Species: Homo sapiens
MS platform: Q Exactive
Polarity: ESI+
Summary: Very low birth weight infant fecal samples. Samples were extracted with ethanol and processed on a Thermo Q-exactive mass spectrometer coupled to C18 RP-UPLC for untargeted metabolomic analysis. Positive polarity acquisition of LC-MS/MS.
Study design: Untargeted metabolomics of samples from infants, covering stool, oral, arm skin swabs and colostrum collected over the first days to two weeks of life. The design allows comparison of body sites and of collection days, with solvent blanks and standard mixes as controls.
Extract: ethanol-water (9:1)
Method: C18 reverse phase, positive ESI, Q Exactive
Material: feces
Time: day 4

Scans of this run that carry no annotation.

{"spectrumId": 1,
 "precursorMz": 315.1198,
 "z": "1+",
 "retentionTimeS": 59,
 "mzs": [105.0337,149.0600,150.0634],
 "intensities": [15,100,10]}

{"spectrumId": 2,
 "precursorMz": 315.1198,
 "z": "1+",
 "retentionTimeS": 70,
 "mzs": [105.0337,149.0600,150.0633],
 "intensities": [15,100,11]}

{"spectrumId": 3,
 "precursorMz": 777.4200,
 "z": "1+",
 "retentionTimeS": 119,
 "mzs": [70.0655,71.9820,89.0599,112.0208,249.1131,255.0986,390.0382,420.1968,569.0347,777.4094],
 "intensities": [5,4,12,5,11,5,6,6,7,100]}

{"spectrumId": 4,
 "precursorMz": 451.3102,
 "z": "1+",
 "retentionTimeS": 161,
 "mzs": [69.0704,81.0702,85.0650,89.0600,93.0701,95.0857,97.0651,105.0699,107.0857,109.0650,109.1013,119.0858,121.1015,123.0806,125.0963,127.1119,131.0857,133.1015,143.0858,145.1013,147.1170,157.1015,159.1172,169.1012,171.1169,209.1339,237.1644,249.1654,267.1749,268.1808,295.2059,379.2632,397.2747,415.2850,416.2865,433.2986],
 "intensities": [63,61,54,40,53,63,80,31,48,36,54,41,39,40,59,39,35,55,46,72,34,47,57,34,49,37,42,37,62,33,52,35,55,100,35,39]}

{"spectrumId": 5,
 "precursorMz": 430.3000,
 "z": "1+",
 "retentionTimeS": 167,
 "mzs": [67.0547,76.0397,81.0702,83.0858,85.0650,93.0701,95.0857,97.1013,99.0442,105.0701,107.0857,109.0650,109.1014,111.0806,119.0858,121.1014,123.0806,125.0963,131.0858,133.1014,139.0755,143.1068,145.1014,147.1171,157.1015,159.1172,161.1326,199.1485,253.1954,271.2056,309.2568,337.2527,355.2641,372.1265,395.2945,430.2979],
 "intensities": [32,58,93,37,44,61,100,43,38,47,81,32,65,30,41,54,41,74,40,61,30,32,64,56,54,62,36,34,67,29,58,46,50,47,36,50]}

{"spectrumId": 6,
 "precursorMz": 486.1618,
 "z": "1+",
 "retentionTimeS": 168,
 "mzs": [69.0703,81.0701,89.0600,93.0701,95.0857,99.0443,105.0700,107.0857,109.0651,109.1014,119.0859,120.0116,121.1014,123.0806,125.0964,127.1119,131.0856,133.1014,135.0805,137.0962,143.0857,143.1071,145.1015,146.0273,147.1172,148.0042,149.0962,153.0912,157.1013,159.1169,161.0963,174.0224,211.1329,267.1760,388.1947,486.1622],
 "intensities": [35,51,41,44,51,41,29,53,29,41,33,39,39,35,44,37,32,39,27,35,26,33,38,57,32,35,35,32,35,31,29,42,31,44,50,100]}

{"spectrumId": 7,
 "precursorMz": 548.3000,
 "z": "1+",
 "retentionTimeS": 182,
 "mzs": [67.0547,81.0702,83.0494,89.0600,93.0701,95.0494,95.0858,97.0649,99.0444,103.0392,105.0703,107.0857,109.1014,119.0857,121.0652,121.1015,123.0807,123.1168,125.0964,131.0857,133.1015,137.0959,145.1016,147.1169,157.1011,159.1171,161.0961,163.1116,171.1168,173.0958,184.0738,197.1321,391.2621,409.2747,530.2939,548.3017],
 "intensities": [35,80,38,55,60,34,100,55,34,48,51,75,58,62,48,63,64,42,51,43,53,39,62,46,47,58,34,36,42,38,37,34,51,63,68,92]}

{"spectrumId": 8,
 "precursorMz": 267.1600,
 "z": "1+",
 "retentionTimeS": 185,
 "mzs": [67.0547,71.0860,73.0287,81.0702,85.0650,89.0598,93.0701,95.0857,97.0648,99.0443,99.0806,105.0699,107.0857,109.0285,109.1012,111.0807,119.0859,121.1013,123.0806,125.0962,133.1014,137.0963,143.1071,145.1012,149.0963,151.1119,163.1122,173.0963,189.1278,191.1068,207.1373,209.1181,231.1386,249.1483,249.1849,267.1567],
 "intensities": [4,8,4,7,5,4,8,6,4,8,9,4,7,5,4,4,5,7,4,5,6,4,5,4,5,7,4,5,4,4,4,9,6,7,10,100]}

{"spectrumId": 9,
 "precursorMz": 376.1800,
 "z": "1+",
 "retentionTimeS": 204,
 "mzs": [67.0548,69.0704,71.0860,81.0703,83.0858,93.0701,95.0858,97.1014,99.0442,99.0807,105.0337,107.0858,109.0651,109.1014,119.0858,121.1015,125.0963,133.1015,141.0912,147.1172,149.0602,151.1123,153.0914,155.1068,161.0967,167.1069,169.1226,173.1176,179.1069,183.1382,189.0915,189.1123,225.1126,277.2165,341.1965,341.2338],
 "intensities": [49,48,60,70,46,47,82,51,35,88,35,74,39,73,61,58,91,66,72,51,100,48,79,37,82,34,71,50,38,41,39,79,57,40,51,51]}

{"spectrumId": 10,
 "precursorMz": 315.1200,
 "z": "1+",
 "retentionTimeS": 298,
 "mzs": [62.0606,105.0337,149.0600,150.0634],
 "intensities": [9,16,100,10]}

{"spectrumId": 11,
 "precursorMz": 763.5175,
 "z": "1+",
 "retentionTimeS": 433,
 "mzs": [59.0609,60.0449,101.0711],
 "intensities": [33,10,100]}
